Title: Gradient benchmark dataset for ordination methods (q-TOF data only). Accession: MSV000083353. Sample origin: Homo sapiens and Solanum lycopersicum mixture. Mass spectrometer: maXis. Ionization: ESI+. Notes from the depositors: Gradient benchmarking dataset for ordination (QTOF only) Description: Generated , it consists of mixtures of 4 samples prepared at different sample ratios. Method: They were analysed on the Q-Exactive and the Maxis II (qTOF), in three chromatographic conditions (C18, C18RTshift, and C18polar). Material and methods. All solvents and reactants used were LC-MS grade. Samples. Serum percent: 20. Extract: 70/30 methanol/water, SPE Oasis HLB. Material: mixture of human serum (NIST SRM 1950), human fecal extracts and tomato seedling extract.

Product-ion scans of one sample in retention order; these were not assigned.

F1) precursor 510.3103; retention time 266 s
236.092 / 100
492.313 / 70
339.268 / 62
201.165 / 46
218.081 / 37
215.177 / 36
321.255 / 32
493.316 / 32
147.116 / 22
119.084 / 22
149.132 / 21
187.145 / 20
175.146 / 19
107.083 / 18

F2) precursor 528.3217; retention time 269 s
339.270 / 100
492.312 / 90
236.091 / 87
215.177 / 68
201.162 / 50
147.116 / 48
211.148 / 48
229.157 / 42
161.132 / 41
187.145 / 34
321.257 / 34
154.049 / 32
218.082 / 32
493.319 / 31

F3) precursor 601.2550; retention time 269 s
375.248 / 100
376.251 / 33
249.003 / 13
230.993 / 9
417.254 / 8
208.063 / 8
582.346 / 7
341.038 / 7
601.259 / 6
355.259 / 5
190.053 / 5
323.035 / 5
377.258 / 4
173.132 / 4

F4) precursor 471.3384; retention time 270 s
201.163 / 100
205.158 / 73
187.147 / 54
189.165 / 46
145.099 / 34
133.101 / 27
159.117 / 23
135.115 / 22
177.163 / 21
121.104 / 20
147.117 / 20
119.083 / 19
155.009 / 19
223.166 / 19

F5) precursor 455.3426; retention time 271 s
285.241 / 100
191.178 / 44
189.165 / 26
286.244 / 21
205.194 / 21
107.085 / 20
121.100 / 19
149.134 / 19
187.149 / 18
145.101 / 17
119.087 / 17
201.163 / 16
147.114 / 16
155.007 / 15

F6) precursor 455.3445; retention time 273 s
285.241 / 100
201.164 / 62
187.147 / 49
191.177 / 49
119.086 / 43
189.163 / 43
121.100 / 37
203.178 / 37
135.116 / 29
205.157 / 28
173.131 / 27
145.100 / 27
109.101 / 26
205.195 / 26

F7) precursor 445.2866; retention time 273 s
427.284 / 100
409.273 / 58
227.143 / 35
331.226 / 34
428.287 / 29
301.179 / 28
173.095 / 27
391.262 / 27
165.126 / 25
265.159 / 24
181.121 / 24
283.168 / 24
185.132 / 19
311.201 / 18

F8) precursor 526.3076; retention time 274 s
309.257 / 100
355.263 / 36
145.100 / 35
310.259 / 27
337.252 / 25
199.147 / 17
213.162 / 15
201.163 / 13
149.132 / 13
356.268 / 11
215.178 / 10
245.154 / 10
319.241 / 9
227.177 / 8

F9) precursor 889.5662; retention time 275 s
445.295 / 100
331.225 / 25
446.299 / 21
427.285 / 18
332.226 / 9
428.288 / 9
295.206 / 8
409.271 / 8
313.222 / 5
296.206 / 4
391.267 / 4
197.133 / 3
410.276 / 3
447.303 / 3

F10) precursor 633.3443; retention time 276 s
130.085 / 100
144.102 / 77
411.253 / 65
119.086 / 63
145.100 / 62
274.117 / 61
161.133 / 59
93.070 / 53
159.116 / 51
105.069 / 49
149.132 / 40
472.334 / 38
107.084 / 37
122.026 / 37

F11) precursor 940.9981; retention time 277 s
187.107 / 100
209.090 / 13
188.108 / 13
129.102 / 8
298.138 / 8
316.151 / 8
242.184 / 5
499.290 / 4
784.455 / 4
849.402 / 4
300.157 / 3
86.094 / 3
290.153 / 3
195.129 / 3

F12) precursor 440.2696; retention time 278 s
299.258 / 100
300.260 / 27
339.220 / 11
109.096 / 11
133.097 / 10
319.195 / 9
107.084 / 9
301.262 / 9
243.234 / 7
187.111 / 7
268.265 / 7
135.114 / 6
193.156 / 6
123.116 / 6

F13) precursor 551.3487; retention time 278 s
180.101 / 100
136.111 / 39
259.181 / 24
426.264 / 14
301.188 / 14
549.425 / 9
181.109 / 8
165.088 / 7
548.301 / 6
171.118 / 5
237.221 / 5
427.274 / 5
178.128 / 5
494.010 / 5

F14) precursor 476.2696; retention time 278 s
306.278 / 100
165.091 / 54
205.121 / 16
307.286 / 12
184.070 / 11
119.085 / 10
473.320 / 8
161.131 / 8
147.113 / 8
175.025 / 7
190.128 / 7
145.096 / 7
335.257 / 6
304.270 / 6

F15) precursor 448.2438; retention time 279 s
132.010 / 100
413.309 / 28
287.201 / 28
145.101 / 22
448.249 / 20
402.246 / 19
388.226 / 18
157.101 / 16
189.163 / 16
131.086 / 15
411.285 / 14
185.132 / 13
161.134 / 13
105.065 / 13

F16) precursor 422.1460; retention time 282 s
270.140 / 100
284.155 / 29
271.142 / 18
344.176 / 15
242.108 / 9
342.161 / 7
285.159 / 7
256.125 / 7
328.146 / 6
343.166 / 6
257.128 / 5
345.176 / 5
201.082 / 4
187.147 / 3

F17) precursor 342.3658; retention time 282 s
186.221 / 100
202.218 / 49
184.205 / 34
203.218 / 17
105.034 / 11
147.052 / 10
85.092 / 9
118.076 / 9

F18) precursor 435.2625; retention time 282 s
375.248 / 100
109.099 / 46
107.087 / 28
145.100 / 28
213.159 / 26
121.103 / 26
333.239 / 25
293.131 / 24
255.205 / 22
433.265 / 22
215.179 / 20
331.231 / 20
227.180 / 18
363.255 / 15

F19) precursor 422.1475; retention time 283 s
270.140 / 100
284.155 / 24
271.143 / 17
344.176 / 12
342.162 / 9
256.125 / 9
242.107 / 6
285.157 / 6
257.131 / 4
282.139 / 4
343.167 / 3
328.144 / 3
201.080 / 3
345.178 / 3

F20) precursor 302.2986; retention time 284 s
302.302 / 100
284.293 / 17
88.068 / 7
285.299 / 7
97.101 / 5
131.084 / 5

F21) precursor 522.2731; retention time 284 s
337.274 / 100
141.063 / 42
264.267 / 41
338.278 / 33
95.084 / 23
519.341 / 19
265.276 / 15
184.073 / 14
142.069 / 14
350.268 / 13
105.071 / 13
245.044 / 13
520.337 / 11
109.100 / 11

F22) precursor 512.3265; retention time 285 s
184.073 / 100
151.075 / 16
104.104 / 14
144.080 / 11
125.003 / 7
185.074 / 6
189.129 / 6
121.059 / 6
180.027 / 5
291.158 / 5
271.203 / 5
132.087 / 5
163.156 / 5
181.075 / 5

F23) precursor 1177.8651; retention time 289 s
357.278 / 100
358.282 / 25
375.289 / 15
785.592 / 8
339.268 / 6
786.596 / 4
376.292 / 4
359.285 / 3

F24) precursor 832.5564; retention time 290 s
299.257 / 100
440.277 / 53
422.264 / 17
155.009 / 16
300.261 / 16
441.269 / 14
229.048 / 14
357.278 / 9
379.224 / 7
423.266 / 7
216.061 / 6
442.271 / 5
268.263 / 5
173.021 / 4

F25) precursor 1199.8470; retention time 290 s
415.281 / 100
416.285 / 23
413.267 / 10
807.578 / 7
433.290 / 5
808.575 / 5
417.288 / 4
414.270 / 3

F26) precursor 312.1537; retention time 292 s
169.064 / 100
141.069 / 73
227.070 / 41
197.059 / 31
199.074 / 23
170.067 / 14
131.048 / 13
142.071 / 8
198.062 / 6
112.075 / 6
228.074 / 5
161.060 / 5
103.053 / 3
159.040 / 3

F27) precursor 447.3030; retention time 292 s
315.231 / 100
429.300 / 72
411.290 / 71
187.147 / 51
173.131 / 43
297.219 / 42
145.100 / 30
133.100 / 28
447.308 / 28
185.133 / 27
279.213 / 21
199.149 / 20
159.115 / 20
412.294 / 18

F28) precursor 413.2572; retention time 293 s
413.262 / 100
397.311 / 33
355.261 / 15
159.117 / 15
215.173 / 13
133.101 / 13
135.113 / 13
411.251 / 12
131.086 / 10
227.180 / 10
200.153 / 9
161.131 / 9
173.128 / 9
357.276 / 8

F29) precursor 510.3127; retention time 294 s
137.106 / 100
339.269 / 60
475.364 / 56
236.091 / 39
321.255 / 35
201.161 / 35
175.148 / 30
213.163 / 17
159.118 / 17
492.297 / 17
239.182 / 17
189.164 / 16
149.131 / 16
215.175 / 16

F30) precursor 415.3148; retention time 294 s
397.311 / 100
398.311 / 44
255.209 / 39
199.147 / 34
213.163 / 33
227.179 / 29
131.083 / 28
161.131 / 27
159.115 / 26
145.099 / 26
215.177 / 23
187.148 / 23
109.101 / 22
185.131 / 20

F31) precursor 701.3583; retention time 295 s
339.257 / 100
377.267 / 91
539.311 / 82
250.176 / 40
365.116 / 38
123.079 / 35
123.038 / 34
239.085 / 34
489.281 / 30
421.137 / 30
205.160 / 28
393.258 / 27
393.193 / 27
115.962 / 26

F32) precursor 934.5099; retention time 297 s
187.106 / 100
484.225 / 74
371.137 / 70
597.311 / 45
485.227 / 28
456.232 / 21
143.116 / 21
598.308 / 19
274.087 / 18
129.099 / 17
171.109 / 16
372.145 / 16
343.140 / 16
260.161 / 16

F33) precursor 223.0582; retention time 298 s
209.011 / 100
207.031 / 81
190.998 / 77
210.010 / 22
192.002 / 18
211.002 / 17
149.024 / 14
169.037 / 12
137.010 / 11
214.983 / 11
199.992 / 10
208.034 / 10
108.993 / 10
206.957 / 9

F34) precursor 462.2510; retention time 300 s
419.218 / 100
299.259 / 89
165.091 / 28
195.002 / 28
300.262 / 28
420.222 / 23
151.073 / 23
401.211 / 20
339.253 / 19
205.119 / 17
177.165 / 15
221.122 / 15
149.094 / 12
145.995 / 10

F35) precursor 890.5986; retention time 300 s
299.256 / 100
440.280 / 60
300.259 / 27
441.281 / 23
422.265 / 18
198.053 / 8
268.259 / 7
216.062 / 7
379.223 / 7
489.290 / 7
312.156 / 7
519.253 / 6
561.335 / 6
614.837 / 6

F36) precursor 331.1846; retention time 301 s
215.106 / 100
285.185 / 47
267.173 / 34
225.127 / 31
243.138 / 25
191.106 / 25
197.095 / 23
173.059 / 20
229.121 / 19
216.110 / 15
203.106 / 11
217.120 / 10
205.121 / 9
286.187 / 9

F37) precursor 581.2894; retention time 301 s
263.235 / 100
245.225 / 57
337.273 / 30
109.101 / 20
163.149 / 15
121.099 / 12
165.089 / 12
250.177 / 11
264.241 / 10
246.228 / 10
161.132 / 10
123.115 / 9
189.162 / 8
95.083 / 8

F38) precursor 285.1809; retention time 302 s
215.108 / 100
197.093 / 41
200.083 / 23
216.110 / 20
169.100 / 17
227.109 / 16
225.127 / 15
183.078 / 14
267.177 / 13
285.181 / 12
155.086 / 10
243.134 / 10
173.058 / 10
154.074 / 9

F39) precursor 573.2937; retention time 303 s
313.273 / 100
314.278 / 19
155.009 / 12
239.237 / 5
261.036 / 5
98.982 / 4
173.020 / 3
315.279 / 3
109.100 / 2
317.059 / 2
257.247 / 2

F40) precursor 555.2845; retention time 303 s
155.010 / 100
313.274 / 35
98.980 / 14
314.273 / 11
239.239 / 9
156.012 / 7
95.086 / 7
317.058 / 4
295.144 / 3
223.094 / 3
157.011 / 3
401.284 / 3
205.123 / 2
463.054 / 2

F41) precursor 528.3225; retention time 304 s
492.309 / 100
339.267 / 51
493.314 / 34
236.092 / 33
215.178 / 27
321.258 / 26
229.157 / 16
201.163 / 15
340.271 / 14
161.132 / 12
218.080 / 12
211.147 / 11
177.127 / 10
229.195 / 10

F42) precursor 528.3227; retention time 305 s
492.310 / 100
339.267 / 55
236.091 / 39
493.313 / 34
321.257 / 26
215.179 / 26
229.158 / 18
201.163 / 16
218.081 / 15
161.132 / 15
211.147 / 14
340.271 / 13
147.116 / 12
135.116 / 11

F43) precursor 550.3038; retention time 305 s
532.302 / 100
533.306 / 36
492.311 / 17
548.265 / 17
493.310 / 8
534.310 / 7
514.294 / 7
397.276 / 6
522.273 / 5
339.272 / 5
504.280 / 4
236.091 / 4
398.261 / 4
530.259 / 4

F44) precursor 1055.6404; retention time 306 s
492.310 / 100
510.319 / 33
493.313 / 32
528.330 / 23
511.324 / 12
529.334 / 8
339.267 / 8
494.315 / 6
340.271 / 2
321.256 / 2

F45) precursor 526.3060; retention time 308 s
492.311 / 100
339.268 / 58
236.091 / 41
229.158 / 36
493.311 / 30
337.251 / 28
321.256 / 28
161.131 / 26
215.180 / 25
218.079 / 25
154.049 / 22
211.148 / 21
201.164 / 21
135.117 / 20

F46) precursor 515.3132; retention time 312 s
261.219 / 100
243.210 / 35
135.115 / 27
149.131 / 24
147.116 / 23
173.129 / 23
95.081 / 22
353.272 / 21
262.226 / 21
109.099 / 20
163.145 / 19
121.098 / 19
145.098 / 19
187.145 / 18

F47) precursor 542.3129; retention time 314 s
483.247 / 100
104.105 / 32
484.251 / 26
146.980 / 20
184.072 / 11
337.273 / 11
542.319 / 8
338.275 / 4
485.251 / 4
439.224 / 3
502.328 / 3
473.193 / 2

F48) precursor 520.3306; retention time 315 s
184.072 / 100
104.105 / 16
124.998 / 6
185.075 / 5
502.329 / 3
337.273 / 3
258.109 / 2
86.095 / 2

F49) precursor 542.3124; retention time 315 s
483.248 / 100
184.072 / 55
104.105 / 38
484.250 / 28
146.981 / 23
337.273 / 14
485.254 / 5
86.095 / 4
338.277 / 4
502.329 / 3
439.219 / 3
124.999 / 3
337.202 / 3
185.075 / 3

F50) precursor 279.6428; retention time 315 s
184.072 / 100
104.105 / 47
216.979 / 46
136.930 / 31
190.961 / 27
172.952 / 25
112.989 / 25
198.967 / 23
162.946 / 21
124.998 / 19
180.958 / 17
154.941 / 17
149.011 / 14
166.063 / 14

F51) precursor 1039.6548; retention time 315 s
520.339 / 100
184.072 / 29
521.342 / 25
104.105 / 13
502.329 / 6
522.345 / 4
542.324 / 3
185.075 / 2

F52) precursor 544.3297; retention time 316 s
184.072 / 100
104.105 / 19
483.248 / 13
544.337 / 8
124.998 / 5
185.075 / 5
146.980 / 4
484.250 / 4
86.094 / 3
526.328 / 3

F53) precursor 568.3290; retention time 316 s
184.072 / 100
104.105 / 20
507.247 / 18
508.252 / 7
146.980 / 6
185.075 / 5
124.997 / 4
258.112 / 2

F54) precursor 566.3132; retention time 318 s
184.072 / 100
507.248 / 36
104.106 / 34
146.983 / 13
508.249 / 13
86.094 / 8
124.998 / 6
133.099 / 5
185.072 / 5
361.279 / 4
463.238 / 4
550.328 / 4
109.101 / 3
149.136 / 3

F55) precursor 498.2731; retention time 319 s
313.273 / 100
155.009 / 20
314.274 / 19
98.983 / 18
326.266 / 16
184.074 / 15
144.081 / 14
109.103 / 11
239.236 / 10
173.020 / 7
106.049 / 5
325.274 / 5
95.084 / 5
165.088 / 5

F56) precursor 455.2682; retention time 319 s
155.010 / 100
313.271 / 88
98.983 / 80
314.277 / 23
173.018 / 13
109.099 / 11
282.280 / 11
257.245 / 11
203.178 / 9
239.238 / 8
383.323 / 8
201.165 / 8
149.095 / 7
157.018 / 7

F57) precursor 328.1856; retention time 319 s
131.048 / 100
103.053 / 62
161.058 / 25
132.050 / 12
109.100 / 10
215.103 / 9
187.072 / 8
104.059 / 8
135.043 / 7
96.041 / 6
79.055 / 5
167.131 / 4
199.116 / 4
135.078 / 4

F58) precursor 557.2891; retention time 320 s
313.272 / 100
239.236 / 52
314.276 / 21
257.246 / 17
109.099 / 11
95.084 / 10
240.240 / 9
191.001 / 6
221.223 / 5
123.116 / 5
258.250 / 4
137.128 / 3
109.027 / 3
315.278 / 3

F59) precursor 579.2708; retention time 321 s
353.265 / 100
354.269 / 17
249.004 / 13
155.010 / 9
230.993 / 8
339.289 / 5
395.275 / 4
341.047 / 4
115.034 / 3
212.981 / 3
355.272 / 2
98.982 / 2

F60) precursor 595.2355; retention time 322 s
595.243 / 100
300.990 / 77
282.979 / 57
264.969 / 34
339.289 / 26
331.214 / 24
313.205 / 19
201.008 / 15
375.023 / 14
369.229 / 13
246.960 / 11
295.200 / 10
182.995 / 10
467.192 / 10

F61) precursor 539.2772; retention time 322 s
537.306 / 100
132.996 / 13
190.997 / 10
127.038 / 10
313.268 / 9
257.246 / 8
109.024 / 7
151.010 / 7
239.230 / 6
483.251 / 5
172.988 / 5
136.076 / 4
209.014 / 4
265.045 / 4

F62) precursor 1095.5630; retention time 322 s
539.289 / 100
537.302 / 30
540.294 / 23
239.236 / 21
313.272 / 14
541.292 / 8
538.306 / 8
191.000 / 6
240.240 / 5
209.011 / 5
314.279 / 3
257.245 / 3
127.035 / 3
265.038 / 2

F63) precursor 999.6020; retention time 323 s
437.304 / 100
235.134 / 77
187.147 / 51
203.180 / 50
201.163 / 50
191.178 / 44
391.299 / 40
438.310 / 39
481.297 / 37
455.313 / 35
189.161 / 29
453.302 / 27
439.318 / 26
191.141 / 24

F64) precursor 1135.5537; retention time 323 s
579.280 / 100
353.265 / 89
580.285 / 30
354.267 / 14
341.051 / 11
539.291 / 11
581.281 / 9
239.238 / 5
230.997 / 5
190.999 / 5
248.999 / 5
155.072 / 4
540.287 / 4
595.247 / 4

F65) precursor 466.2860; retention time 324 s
325.272 / 100
151.075 / 28
191.105 / 14
155.011 / 14
294.280 / 10
326.279 / 10
95.085 / 9
330.245 / 8
275.149 / 7
149.131 / 7
165.090 / 6
137.055 / 6
295.281 / 6
86.096 / 5

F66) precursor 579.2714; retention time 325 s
353.267 / 100
354.272 / 27
155.009 / 12
331.218 / 10
395.271 / 9
240.098 / 8
184.073 / 7
579.275 / 6
313.209 / 6
212.981 / 6
323.032 / 5
175.147 / 5
230.992 / 5
355.270 / 5

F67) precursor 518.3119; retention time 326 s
184.072 / 100
313.274 / 29
146.980 / 24
104.106 / 13
459.249 / 13
314.277 / 8
124.999 / 7
86.094 / 5
518.318 / 4
257.245 / 4
460.250 / 3
185.076 / 3
337.273 / 3
240.100 / 2

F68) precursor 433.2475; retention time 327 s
433.254 / 100
331.228 / 22
373.233 / 13
165.089 / 12
355.225 / 10
133.096 / 5
135.114 / 5
121.095 / 5
113.060 / 4
101.024 / 4
135.077 / 4
173.128 / 3
93.060 / 3
145.099 / 3

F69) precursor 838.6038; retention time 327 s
255.210 / 100
161.132 / 54
820.609 / 32
184.076 / 29
256.213 / 28
821.602 / 23
121.102 / 22
836.652 / 21
433.260 / 20
518.314 / 19
261.218 / 18
104.104 / 17
277.215 / 17
416.357 / 17

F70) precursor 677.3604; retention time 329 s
349.233 / 100
515.316 / 16
351.282 / 15
350.238 / 12
347.170 / 7
351.238 / 4
349.169 / 4
279.111 / 3
674.451 / 3
352.285 / 3
316.260 / 3
351.136 / 3
375.261 / 3
307.151 / 3

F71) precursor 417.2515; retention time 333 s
213.955 / 100
107.083 / 77
357.240 / 75
381.315 / 75
121.102 / 68
316.231 / 68
165.095 / 67
255.217 / 63
145.099 / 57
315.229 / 56
215.185 / 55
161.127 / 49
226.938 / 47
185.124 / 45

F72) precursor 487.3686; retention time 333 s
313.274 / 100
184.073 / 21
314.274 / 20
178.052 / 11
196.058 / 10
160.038 / 9
485.352 / 9
155.010 / 7
121.100 / 6
136.076 / 6
177.091 / 6
280.297 / 5
125.000 / 5
165.098 / 5

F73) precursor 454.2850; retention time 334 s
313.273 / 100
314.276 / 21
282.278 / 18
283.282 / 4
155.010 / 4
239.237 / 3
98.983 / 2
315.279 / 2

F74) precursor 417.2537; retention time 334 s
417.260 / 100
315.228 / 19
213.956 / 6
255.206 / 6
339.232 / 5
109.098 / 4
95.085 / 4
121.098 / 4
215.956 / 3
107.085 / 3
161.128 / 3
226.936 / 3
324.150 / 3
173.129 / 3

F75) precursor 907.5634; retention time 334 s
313.273 / 100
454.292 / 63
436.282 / 24
314.276 / 19
455.296 / 13
393.240 / 11
216.062 / 6
437.284 / 5
282.276 / 5
198.051 / 2
394.242 / 2

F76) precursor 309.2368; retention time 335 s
91.052 / 100
95.084 / 99
93.068 / 92
107.084 / 65
105.068 / 46
109.098 / 43
119.083 / 33
121.101 / 30
165.089 / 23
133.099 / 20
96.086 / 18
81.069 / 15
135.113 / 15
145.099 / 13

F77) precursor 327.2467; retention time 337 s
95.083 / 100
91.053 / 64
107.083 / 54
93.068 / 53
109.099 / 45
121.100 / 37
105.068 / 33
135.116 / 24
81.067 / 21
133.100 / 18
96.089 / 15
267.165 / 14
79.053 / 12
123.116 / 10

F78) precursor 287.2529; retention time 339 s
184.071 / 100
95.084 / 71
104.105 / 52
112.990 / 37
198.966 / 36
162.946 / 29
180.956 / 29
107.084 / 28
190.965 / 28
109.099 / 28
216.975 / 27
121.100 / 22
135.117 / 21
124.999 / 20

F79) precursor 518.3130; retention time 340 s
459.247 / 100
104.106 / 30
313.273 / 25
460.251 / 21
146.980 / 21
518.320 / 8
314.277 / 6
461.255 / 4
184.073 / 4
478.329 / 4
415.221 / 3
86.095 / 2

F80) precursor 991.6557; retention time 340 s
496.338 / 100
497.342 / 25
184.072 / 22
104.106 / 11
991.670 / 9
478.328 / 5
498.346 / 4

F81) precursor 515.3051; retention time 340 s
459.248 / 100
104.106 / 42
313.273 / 33
146.981 / 22
478.328 / 9
184.072 / 7
460.251 / 4
240.097 / 4
449.195 / 4
86.095 / 4
334.961 / 3
216.977 / 3
478.267 / 3
479.332 / 3

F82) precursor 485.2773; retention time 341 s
313.273 / 100
314.276 / 22
155.009 / 12
173.020 / 8
98.983 / 5
239.236 / 5
95.082 / 3
257.246 / 3
109.099 / 2

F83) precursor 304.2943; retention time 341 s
212.235 / 100
91.053 / 46
304.298 / 39
213.239 / 14
133.100 / 10
95.083 / 7
119.082 / 6
92.058 / 5
172.950 / 4
189.157 / 4
120.091 / 4
173.126 / 4
246.986 / 4
118.919 / 3

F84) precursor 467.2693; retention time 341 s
189.126 / 100
149.095 / 94
175.111 / 23
313.276 / 16
203.142 / 14
150.098 / 13
155.010 / 12
190.130 / 12
174.102 / 9
98.984 / 7
411.352 / 6
184.074 / 5
188.120 / 5
133.101 / 4

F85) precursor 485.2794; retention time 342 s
313.273 / 100
314.275 / 23
155.009 / 16
98.982 / 11
173.020 / 6
257.249 / 4
419.171 / 2
184.068 / 2

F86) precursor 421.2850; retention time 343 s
421.290 / 100
165.090 / 43
384.325 / 40
401.352 / 38
385.329 / 26
419.277 / 21
402.352 / 17
403.367 / 17
328.272 / 13
124.077 / 12
84.080 / 12
122.058 / 12
146.078 / 11
386.336 / 10

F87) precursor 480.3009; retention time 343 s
165.090 / 100
339.291 / 66
340.293 / 22
135.116 / 10
149.132 / 9
166.087 / 9
121.097 / 7
341.299 / 7
93.067 / 7
107.082 / 6
149.099 / 6
95.079 / 5
109.101 / 5
308.296 / 4

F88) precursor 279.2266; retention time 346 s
95.084 / 100
109.099 / 46
93.067 / 29
107.083 / 29
81.068 / 29
131.085 / 27
105.068 / 18
121.101 / 17
145.101 / 15
119.083 / 12
91.054 / 10
135.113 / 9
135.080 / 9
147.114 / 8

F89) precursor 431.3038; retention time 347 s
145.061 / 100
106.049 / 60
280.264 / 43
116.033 / 30
149.094 / 20
251.238 / 20
233.224 / 19
331.223 / 16
163.068 / 15
355.218 / 14
149.131 / 14
121.101 / 12
184.073 / 12
295.152 / 11

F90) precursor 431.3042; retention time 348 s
145.060 / 100
106.048 / 65
331.230 / 41
184.074 / 28
233.226 / 24
280.264 / 23
149.092 / 21
116.033 / 20
251.239 / 20
339.222 / 19
161.132 / 17
95.082 / 16
163.069 / 15
240.102 / 14

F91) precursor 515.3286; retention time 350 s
515.332 / 100
497.324 / 62
498.321 / 19
263.235 / 9
109.100 / 8
91.054 / 7
499.331 / 7
81.068 / 7
135.118 / 7
95.085 / 6
309.165 / 6
184.072 / 6
145.102 / 5
181.086 / 5
